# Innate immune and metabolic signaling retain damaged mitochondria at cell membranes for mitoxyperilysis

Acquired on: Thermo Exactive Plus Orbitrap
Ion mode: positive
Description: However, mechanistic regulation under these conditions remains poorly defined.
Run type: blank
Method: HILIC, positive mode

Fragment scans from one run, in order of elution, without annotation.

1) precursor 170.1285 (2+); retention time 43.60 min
      m/e rel. int.
-------------------
  59.0606        60
  68.0496        73
  70.0652       162
  92.0495        78
  93.0573        68
 111.0917       999
 112.0757        40
 170.1288       103

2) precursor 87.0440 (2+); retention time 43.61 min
      m/e rel. int.
-------------------
  53.0025        21
  53.5995        15
  53.6593        16
  54.2329        15
  55.5862        14
  57.4290        14
  59.0494       155
  60.3768        16
  66.0008        16
  69.0337        20
  70.0652        37
  72.5278        19
  87.0441       999
  89.2933        17
  92.1597        15

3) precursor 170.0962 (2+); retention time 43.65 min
      m/e rel. int.
-------------------
  59.0606        66
  68.0496        71
  70.0652       157
  92.0494        77
  93.0573        61
 111.0917       999
 112.0757        43
 170.0964       984

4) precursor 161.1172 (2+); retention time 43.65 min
      m/e rel. int.
-------------------
  50.0134        65
  57.0702        83
  59.4848        84
  59.7454        65
  61.4992        66
  62.1213        74
  69.0700        86
  76.8016        79
  81.6673        87
  82.8436        70
  85.5686        94
  87.0441       999
  88.0213        91
 102.2022        72
 103.6382        81
 105.0701       167
 119.0855       105
 133.0647       153
 133.1013       181
 143.0857        98
 149.4060        83

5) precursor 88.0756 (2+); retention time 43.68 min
      m/e rel. int.
-------------------
  56.0498        10
  60.0446        15
  70.0652       265
  72.9981        44
  88.0757       999

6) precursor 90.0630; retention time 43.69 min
      m/e rel. int.
-------------------
  72.0808       459
  88.0042       186
  90.0631       999

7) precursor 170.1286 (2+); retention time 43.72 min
      m/e rel. int.
-------------------
  59.0607        62
  68.0496        75
  70.0652       161
  91.6219        26
  92.0495        94
  93.0572        79
 111.0917       999
 112.0756        36
 170.1287       119

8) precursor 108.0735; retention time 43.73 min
      m/e rel. int.
-------------------
  80.0495        89
  90.0630       999
  93.0574       148

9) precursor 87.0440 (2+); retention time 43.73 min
      m/e rel. int.
-------------------
  59.0494       142
  69.0337        43
  70.0652        68
  77.7908        15
  78.5707        15
  78.7588        15
  80.3353        16
  87.0441       999
  98.6887        15

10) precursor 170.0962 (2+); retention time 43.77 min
      m/e rel. int.
-------------------
  59.0606        56
  68.0496        68
  70.0652       151
  92.0495        76
  93.0573        70
 111.0917       999
 112.0757        32
 170.0965       981

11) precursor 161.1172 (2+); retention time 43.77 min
      m/e rel. int.
-------------------
  55.2649        48
  55.3723        45
  57.0701       124
  60.3071        48
  64.9334        53
  83.6087        50
  87.0441       999
  93.9308        54
  95.6830        59
  99.5587        48
  99.7849        49
 105.0700        94
 116.3859        57
 119.0857        88
 128.8867        58
 133.0652        83
 133.1013       122
 134.5512        60
 140.4910        65
 140.7078        55

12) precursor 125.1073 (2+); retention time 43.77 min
      m/e rel. int.
-------------------
  55.0545        21
  69.0699        19
  79.0541        17
  81.0697         5
  83.0491         5
  83.0602         9
  84.0808        76
  96.0681        11
  96.0807        30
  97.0647        19
  97.1010         6
 107.0853         8
 125.1073       999

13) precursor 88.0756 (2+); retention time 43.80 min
      m/e rel. int.
-------------------
  56.0498        19
  60.0446        19
  70.0652       287
  71.0492         6
  72.9981        34
  88.0757       999

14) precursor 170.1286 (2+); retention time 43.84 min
      m/e rel. int.
-------------------
  59.0607        62
  68.0496        78
  70.0652       142
  91.6220        25
  92.0495        79
  93.0574        67
 111.0917       999
 112.0757        42
 170.1289        99

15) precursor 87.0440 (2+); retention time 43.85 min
      m/e rel. int.
-------------------
  51.1420        20
  52.7006        15
  53.0026        18
  54.4053        14
  59.0494       132
  61.9669        15
  62.1070        17
  63.6306        19
  69.0335        37
  70.0652        89
  70.9757        17
  87.0441       999
  93.0229        17
  95.8614        20
  98.2116        19
 100.3699        19

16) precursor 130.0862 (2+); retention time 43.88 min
      m/e rel. int.
-------------------
  86.0059       109
  88.0758        28
  88.1120        37
  89.0597       999
 107.0703        32
 112.0757        34
 130.0864        32

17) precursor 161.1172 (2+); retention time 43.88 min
      m/e rel. int.
-------------------
  53.5549        54
  54.3004        59
  55.0545        64
  55.9756        61
  55.9771        56
  57.0701       108
  59.0493        57
  61.7785        52
  61.8007        53
  69.3827        57
  75.9953        76
  78.8708        59
  85.0632        57
  87.0441       999
  89.9921        69
  91.6223       116
  92.5151        62
 105.0701        78
 119.0856       341
 120.6191        61
 129.5442        79
 133.0652        81
 171.2834        76

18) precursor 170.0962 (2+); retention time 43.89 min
      m/e rel. int.
-------------------
  59.0606        57
  68.0496        82
  70.0652       165
  92.0494        90
  93.0573        72
 111.0917       999
 112.0756        37
 170.0964       970

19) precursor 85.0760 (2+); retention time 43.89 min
      m/e rel. int.
-------------------
  56.1079        59
  58.0654       168
  58.2275        53
  59.6061        63
  61.5045        64
  63.5916        66
  67.0543        77
  74.2604        76
  75.4271        65
  77.2572        73
  85.0760       999
  91.3537        86

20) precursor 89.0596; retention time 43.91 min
      m/e rel. int.
-------------------
  58.0290       131
  71.0686        26
  72.0444       144
  84.9093        26
  89.0597       999

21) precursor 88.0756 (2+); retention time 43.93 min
      m/e rel. int.
-------------------
  56.0498        14
  60.0446        20
  70.0652       269
  72.9982        36
  88.0757       999

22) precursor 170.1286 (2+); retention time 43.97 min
      m/e rel. int.
-------------------
  59.0606        62
  68.0496        78
  70.0652       132
  92.0494        91
  93.0573        74
 111.0917       999
 112.0757        39
 170.1286        88

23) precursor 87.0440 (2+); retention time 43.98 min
      m/e rel. int.
-------------------
  50.8136        18
  52.2006        20
  52.2729        25
  53.0025        21
  56.3493        20
  56.9878        17
  58.6031        23
  59.0494       164
  59.0607        25
  63.1649        19
  63.8204        20
  69.0336        52
  70.0652        98
  75.3698        24
  80.4628        21
  87.0441       999
  90.5559        27

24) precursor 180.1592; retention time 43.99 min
      m/e rel. int.
-------------------
  55.0109       804
  87.0070       999
  87.1205       813
 156.0697       865
 167.8311       984

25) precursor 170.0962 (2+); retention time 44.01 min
      m/e rel. int.
-------------------
  59.0606        53
  68.0496        79
  70.0652       139
  92.0494        81
  93.0573        72
 111.0917       878
 112.0758        36
 170.0965       999

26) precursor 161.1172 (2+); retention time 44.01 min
      m/e rel. int.
-------------------
  50.0758        70
  53.9224        74
  55.0546        64
  56.5329        50
  57.0702       298
  59.6472        55
  62.0430        64
  71.6122        78
  78.8774        70
  87.0441       999
  91.6230       100
  95.2826        77
 100.4068        63
 100.6123        68
 105.0700        77
 107.2327        72
 109.2368        70
 119.0857       163
 133.0650       158
 133.1011       168
 140.5443        66
 153.9328        67
 174.9474        79

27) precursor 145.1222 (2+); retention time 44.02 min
      m/e rel. int.
-------------------
  57.0702       208
  62.9293       144
  89.0597       199
 103.9557        40
 121.9662       999

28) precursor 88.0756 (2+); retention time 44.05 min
      m/e rel. int.
-------------------
  56.0498         6
  60.0446        18
  70.0652       276
  72.9981        32
  88.0757       999

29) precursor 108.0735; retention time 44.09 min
      m/e rel. int.
-------------------
  61.0101        78
  68.0221        70
  90.0631       999
  96.9951        82
 105.9422        74

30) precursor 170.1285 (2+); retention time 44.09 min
      m/e rel. int.
-------------------
  59.0606        73
  68.0495        81
  70.0652       159
  92.0494        98
  93.0572        88
 111.0916       999
 112.0756        42
 170.1286       101

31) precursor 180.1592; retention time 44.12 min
      m/e rel. int.
-------------------
  57.0582       902
 112.0114       999
 149.9548       959

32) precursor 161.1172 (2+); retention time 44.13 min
      m/e rel. int.
-------------------
  52.5772        58
  52.7941        65
  53.9956        61
  56.0552        78
  57.0701       114
  57.5659        72
  62.8514        63
  71.3264        69
  73.2636        71
  75.8026        67
  76.6092        71
  87.0441       999
  91.6219       110
 105.0698       106
 119.0857       154
 133.0648        89
 164.6891        87
 166.2315        77
 173.9448        76
 179.7913        99

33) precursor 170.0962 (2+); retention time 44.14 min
      m/e rel. int.
-------------------
  59.0606        52
  68.0496        61
  70.0652       130
  92.0495        77
  93.0573        80
 111.0917       924
 112.0757        36
 170.0964       999

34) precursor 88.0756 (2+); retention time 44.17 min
      m/e rel. int.
-------------------
  60.0446        15
  70.0652       263
  71.0492         6
  72.9981        35
  88.0757       999

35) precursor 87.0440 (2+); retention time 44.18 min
      m/e rel. int.
-------------------
  50.3621        19
  52.6757        19
  53.0026        22
  56.7471        23
  58.3767        20
  59.0122        21
  59.0494       207
  59.0607        31
  62.4858        21
  64.3816        22
  69.0336       105
  70.0652        50
  78.0727        22
  87.0441       999
  89.9326        21
  91.6216        20

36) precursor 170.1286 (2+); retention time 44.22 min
      m/e rel. int.
-------------------
  59.0606        62
  68.0496        58
  70.0652       144
  92.0495        82
  93.0573        78
 111.0917       999
 112.0756        40
 170.1287       105

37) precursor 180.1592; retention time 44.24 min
      m/e rel. int.
-------------------
  56.0494       515
  57.0363       409
  65.8863       487
  72.0444       999
  75.9220       530
  88.9872       512
 127.9152       562
 132.9064       584
 160.1248       602
 162.1180       613

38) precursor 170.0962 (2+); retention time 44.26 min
      m/e rel. int.
-------------------
  59.0607        44
  68.0496        62
  70.0652       122
  92.0495        81
  93.0573        69
 111.0917       826
 112.0757        31
 170.0964       999

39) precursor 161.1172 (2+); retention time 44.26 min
      m/e rel. int.
-------------------
  57.0701       120
  59.0493        87
  61.9345        66
  65.6190        66
  68.2459        62
  73.4085        69
  87.0441       999
  96.7971        77
  99.4734        76
 102.0896        78
 105.0698       140
 117.7332        74
 119.0856       156
 133.0645       115
 133.1014       106
 151.3632        80
 152.1736        94
 163.3715        78

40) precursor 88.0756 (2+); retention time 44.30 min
      m/e rel. int.
-------------------
  56.0498        11
  60.0446        20
  70.0652       281
  72.9981        37
  88.0757       999

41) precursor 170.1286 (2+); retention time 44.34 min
      m/e rel. int.
-------------------
  59.0606        56
  68.0496        71
  70.0652       151
  92.0495        95
  93.0573        92
 111.0917       999
 112.0756        33
 170.1288       101

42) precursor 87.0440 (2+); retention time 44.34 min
      m/e rel. int.
-------------------
  52.9667        18
  54.4893        15
  57.0513        16
  57.3576        18
  57.3601        14
  59.0494       180
  59.0606        36
  61.6513        16
  65.6722        17
  69.0335        47
  69.1339        16
  70.0651        37
  72.4194        22
  87.0440       999

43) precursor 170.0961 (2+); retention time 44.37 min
      m/e rel. int.
-------------------
  59.0606        54
  68.0496        59
  70.0652       126
  92.0495        70
  93.0573        71
 111.0917       751
 112.0756        26
 170.0964       999

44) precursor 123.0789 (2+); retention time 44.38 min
      m/e rel. int.
-------------------
  67.0543        79
  79.0542        22
  81.0699       267
  82.0526       999
  95.0855        97
 123.0805       815

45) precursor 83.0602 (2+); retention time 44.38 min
      m/e rel. int.
-------------------
  53.0025        35
  53.0389        37
  55.0546       999
  56.0498        56
  83.0604       108

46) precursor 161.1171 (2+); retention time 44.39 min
      m/e rel. int.
-------------------
  57.0702        65
  58.0671        53
  59.0494        50
  62.0663        56
  70.2899        52
  70.9012        55
  87.0441       999
  91.6219        64
  92.6770        54
 105.0698        68
 107.1007        55
 108.1144        51
 111.0518        56
 113.4986        64
 115.5160        55
 118.3021        57
 119.0857       121
 122.9635        61
 133.0647        80
 133.1017        65
 136.6494        59
 154.2928        64

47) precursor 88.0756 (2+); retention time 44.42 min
      m/e rel. int.
-------------------
  60.0446        16
  70.0652       294
  72.9981        40
  88.0757       999

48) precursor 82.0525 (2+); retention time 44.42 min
      m/e rel. int.
-------------------
  50.7273       388
  51.6876       378
  52.9502       437
  54.4998       414
  60.0870       463
  60.2985       402
  64.9968       999
  65.5006       462
  67.0543       407
  76.7782       478
  80.0576       789
  82.0526       465
  84.7974       464
  92.9401       422
  97.5076       562

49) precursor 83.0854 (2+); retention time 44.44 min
      m/e rel. int.
-------------------
  53.0026        26
  53.0390        44
  55.0546       999
  56.0498        43
  83.0855        84

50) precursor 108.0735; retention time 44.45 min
      m/e rel. int.
-------------------
  52.0153        81
  68.0278       104
  90.0631       999
 100.9564       100

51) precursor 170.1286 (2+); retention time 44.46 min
      m/e rel. int.
-------------------
  59.0606        48
  68.0496        74
  70.0652       148
  92.0494       106
  93.0573        96
 111.0917       999
 112.0757        36
 170.1289       114
